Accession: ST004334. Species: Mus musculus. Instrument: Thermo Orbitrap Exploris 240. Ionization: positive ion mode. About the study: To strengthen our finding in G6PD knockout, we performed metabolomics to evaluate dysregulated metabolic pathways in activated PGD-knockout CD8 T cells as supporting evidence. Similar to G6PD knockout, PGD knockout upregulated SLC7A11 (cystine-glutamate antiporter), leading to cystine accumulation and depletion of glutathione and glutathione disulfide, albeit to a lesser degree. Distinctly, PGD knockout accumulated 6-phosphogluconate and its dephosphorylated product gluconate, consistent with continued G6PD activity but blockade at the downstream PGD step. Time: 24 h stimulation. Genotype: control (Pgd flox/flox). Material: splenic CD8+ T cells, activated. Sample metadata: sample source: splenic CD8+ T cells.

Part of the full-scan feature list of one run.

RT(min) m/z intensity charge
2.60 183.101 4.9e5 -
2.60 258.206 4.3e5 -
2.60 554.463 3.9e5 -
2.60 564.243 3.3e5 1
2.60 396.332 3.1e5 -
2.60 165.091 2.6e5 -
2.60 204.105 2.4e5 -
2.60 310.830 2.1e5 -
2.60 568.479 2.0e5 -
2.60 151.123 2.0e5 -
2.60 606.290 1.7e5 -
2.60 530.312 1.7e5 -
2.60 228.159 1.6e5 -
2.60 308.832 1.5e5 -
2.60 318.228 1.4e5 -
2.60 328.877 1.4e5 -
2.60 244.191 1.4e5 -
2.60 285.210 1.4e5 -
2.60 372.259 1.0e5 -
2.60 226.180 9.6e4 -
2.60 332.207 9.1e4 -
2.60 215.164 9.1e4 -
2.60 215.127 8.9e4 -
2.60 718.539 8.8e4 -
2.60 280.191 8.3e4 -
2.60 344.243 8.1e4 -
2.60 191.164 8.0e4 -
2.62 217.107 6.8e5 -
2.62 242.211 6.0e5 -
2.62 387.193 5.8e5 1
2.62 445.234 4.6e5 -
2.62 274.201 4.6e5 -
2.62 228.196 4.4e5 -
2.62 546.400 3.7e5 -
2.62 262.165 3.7e5 -
2.62 219.899 3.4e5 -
2.62 290.196 3.3e5 -
2.62 404.220 3.3e5 -
2.62 237.946 3.2e5 -
2.62 211.133 3.2e5 -
2.62 192.102 3.2e5 -
2.62 221.897 3.1e5 -
2.62 527.312 3.1e5 1
2.62 324.846 2.8e5 -
2.62 239.944 2.6e5 -
2.62 322.848 2.3e5 -
2.62 670.510 2.1e5 -
2.62 246.170 2.1e5 -
2.62 196.154 2.1e5 -
2.62 207.159 1.9e5 -
2.62 302.196 1.8e5 -
2.62 366.249 1.7e5 -
2.62 454.375 1.5e5 -
2.62 486.285 1.5e5 -
2.62 260.185 1.5e5 -
2.62 229.143 1.4e5 -
2.62 302.233 1.4e5 -
2.62 250.941 1.4e5 -
2.62 197.153 1.4e5 -
2.62 260.222 1.3e5 -
2.62 326.844 1.3e5 -
2.62 130.966 1.2e5 -
2.62 162.128 1.2e5 -
2.62 580.294 1.1e5 -
2.62 252.939 1.1e5 -
2.62 560.416 1.1e5 -
2.62 262.201 9.9e4 -
2.62 382.316 9.8e4 -
2.62 346.223 9.6e4 -
2.62 288.217 9.6e4 -
2.62 265.977 9.5e4 -
2.62 223.930 8.9e4 -
2.62 300.290 8.5e4 -
2.62 304.212 8.5e4 -
2.62 267.975 8.2e4 -
2.62 123.964 7.9e4 -
2.62 374.254 7.8e4 -
2.62 372.347 7.2e4 -
2.62 358.295 7.0e4 -
2.62 398.290 6.6e4 -
2.62 177.044 6.2e4 -
2.64 367.115 4.8e5 -
2.64 500.304 3.8e5 1
2.64 310.201 3.0e5 -
2.64 440.359 2.8e5 -
2.64 224.186 2.1e5 -
2.64 149.013 1.9e5 -
2.64 237.911 1.8e5 -
2.64 278.175 1.8e5 -
2.64 438.128 1.8e5 -
2.64 474.250 1.8e5 -
2.64 144.138 1.6e5 -
2.64 299.233 1.5e5 -
2.64 348.238 1.4e5 -
2.64 598.489 1.2e5 -
2.64 392.265 1.1e5 -
2.64 210.899 1.1e5 -
2.64 364.233 1.0e5 -
2.64 376.269 1.0e5 -
2.64 208.096 9.6e4 -
2.64 545.362 9.2e4 -
2.64 218.175 8.9e4 -
2.64 218.154 8.7e4 -
2.64 274.165 8.5e4 -
2.64 151.011 7.7e4 -
2.66 590.427 2.3e5 -
2.66 482.295 1.5e5 -
2.66 268.212 1.3e5 -
2.66 320.243 9.7e4 -
2.66 426.343 8.5e4 -
2.66 276.180 8.3e4 -
2.66 254.175 8.1e4 -
2.67 292.277 7.1e5 -
2.67 628.500 6.9e5 1
2.67 335.106 5.6e5 1
2.67 176.070 4.0e5 -
2.67 300.181 2.5e5 -
2.67 360.311 2.2e5 -
2.67 393.159 1.6e5 -
2.67 357.088 1.4e5 -
2.67 173.136 1.3e5 -
2.67 193.086 1.3e5 -
2.67 498.400 1.2e5 -
2.67 408.196 6.1e4 -
2.69 297.133 5.3e5 -
2.69 217.172 3.1e5 -
2.69 330.191 2.9e5 -
2.69 484.385 2.2e5 -
2.69 301.212 1.8e5 -
2.69 214.180 1.2e5 -
2.71 190.090 6.5e5 -
2.71 634.453 2.2e5 1
2.71 470.369 1.2e5 -
2.71 213.102 9.3e4 -
2.71 219.057 7.3e4 -
2.72 163.133 7.1e5 -
2.72 448.233 4.8e5 1
2.72 672.526 4.0e5 1
2.72 288.253 3.5e5 -
2.72 678.479 3.3e5 -
2.72 431.207 3.2e5 -
2.72 174.112 2.6e5 -
2.72 528.411 2.4e5 -
2.72 142.086 2.3e5 -
2.72 388.269 1.6e5 -
2.72 761.376 1.6e5 -
2.72 542.427 1.1e5 -
2.72 269.211 9.1e4 -
2.72 174.127 8.5e4 -
2.72 180.138 6.6e4 -
2.74 702.537 6.2e5 1
2.74 294.191 3.3e5 -
2.74 716.552 2.5e5 1
2.74 766.560 1.7e5 1
2.74 665.208 1.7e5 -
2.74 347.083 1.6e5 -
2.74 309.109 1.4e5 -
2.74 308.208 1.4e5 -
2.74 514.395 1.2e5 -
2.74 456.353 1.2e5 -
2.74 296.185 1.2e5 -
2.74 134.096 1.2e5 -
2.74 208.169 1.1e5 -
2.74 529.248 1.0e5 -
2.74 312.216 9.8e4 -
2.74 639.229 9.8e4 -
2.74 924.271 9.1e4 1
2.74 586.453 8.6e4 -
2.74 360.238 8.5e4 -
2.74 212.164 8.5e4 -
2.74 364.109 8.5e4 -
2.74 301.041 8.2e4 -
2.74 851.252 7.9e4 -
2.74 781.573 7.1e4 -
2.74 350.254 6.1e4 -
2.74 178.122 5.1e4 -
2.74 357.059 5.1e4 -
2.76 183.149 5.9e5 -
2.76 688.521 5.0e5 1
2.76 532.356 3.4e5 1
2.76 368.228 3.3e5 -
2.76 722.509 3.1e5 1
2.76 688.284 2.9e5 1
2.76 306.192 2.7e5 -
2.76 158.117 2.3e5 -
2.76 831.272 2.1e5 -
2.76 464.373 1.9e5 -
2.76 442.338 1.8e5 -
2.76 146.117 1.7e5 -
2.76 447.201 1.6e5 -
2.76 572.437 1.6e5 -
2.76 492.259 1.6e5 -
2.76 156.149 1.5e5 -
2.76 500.380 1.4e5 -
2.76 332.280 1.4e5 -
2.76 142.123 1.3e5 -
2.76 202.144 1.3e5 -
2.76 140.107 1.3e5 -
2.76 701.279 1.2e5 -
2.76 429.191 1.0e5 -
